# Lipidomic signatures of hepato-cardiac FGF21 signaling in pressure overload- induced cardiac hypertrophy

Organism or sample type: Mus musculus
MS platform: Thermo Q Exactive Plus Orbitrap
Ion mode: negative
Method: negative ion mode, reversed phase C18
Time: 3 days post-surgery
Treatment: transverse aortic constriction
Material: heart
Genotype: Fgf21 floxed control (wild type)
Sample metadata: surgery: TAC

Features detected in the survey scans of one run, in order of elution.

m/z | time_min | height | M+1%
273.0170 | 9.79 | 1.3e5 | -
800.5614 | 9.79 | 1.3e5 | -
262.9952 | 9.79 | 1.1e5 | -
348.9936 | 9.79 | 8.3e4 | -
563.0337 | 9.79 | 7.1e4 | -
296.9973 | 9.79 | 6.9e4 | -
549.0184 | 9.79 | 6.7e4 | -
377.0052 | 9.79 | 6.4e4 | -
865.4534 | 9.80 | 1.7e5 | -
337.0301 | 9.80 | 1.2e5 | -
387.0269 | 9.80 | 1.1e5 | -
212.9974 | 9.80 | 1.1e5 | -
331.0030 | 9.80 | 7.6e4 | -
236.9954 | 9.80 | 7.3e4 | -
377.0251 | 9.80 | 6.9e4 | -
173.0021 | 9.80 | 6.4e4 | -
794.5719 | 9.81 | 8.0e4 | -
217.0088 | 9.81 | 7.8e4 | -
259.0011 | 9.82 | 1.5e5 | -
373.0111 | 9.82 | 1.5e5 | -
451.0393 | 9.82 | 9.6e4 | -
197.0023 | 9.82 | 9.4e4 | -
365.0248 | 9.82 | 9.1e4 | -
719.5346 | 9.82 | 7.7e4 | -
154.9913 | 9.82 | 7.7e4 | -
359.0144 | 9.82 | 7.3e4 | -
342.8558 | 9.83 | 2.2e5 | -
152.9957 | 9.83 | 1.1e5 | -
447.0279 | 9.83 | 1.0e5 | -
289.0119 | 9.83 | 7.0e4 | -
499.0209 | 9.83 | 6.9e4 | -
248.9992 | 9.83 | 6.4e4 | -
804.5568 | 9.85 | 2.7e5 | 46
455.0145 | 9.85 | 9.9e4 | -
343.8536 | 9.85 | 7.3e4 | -
367.0206 | 9.86 | 6.7e4 | -
355.0204 | 9.87 | 1.7e5 | -
341.8581 | 9.87 | 1.6e5 | -
186.9979 | 9.87 | 1.0e5 | -
162.9977 | 9.87 | 9.0e4 | -
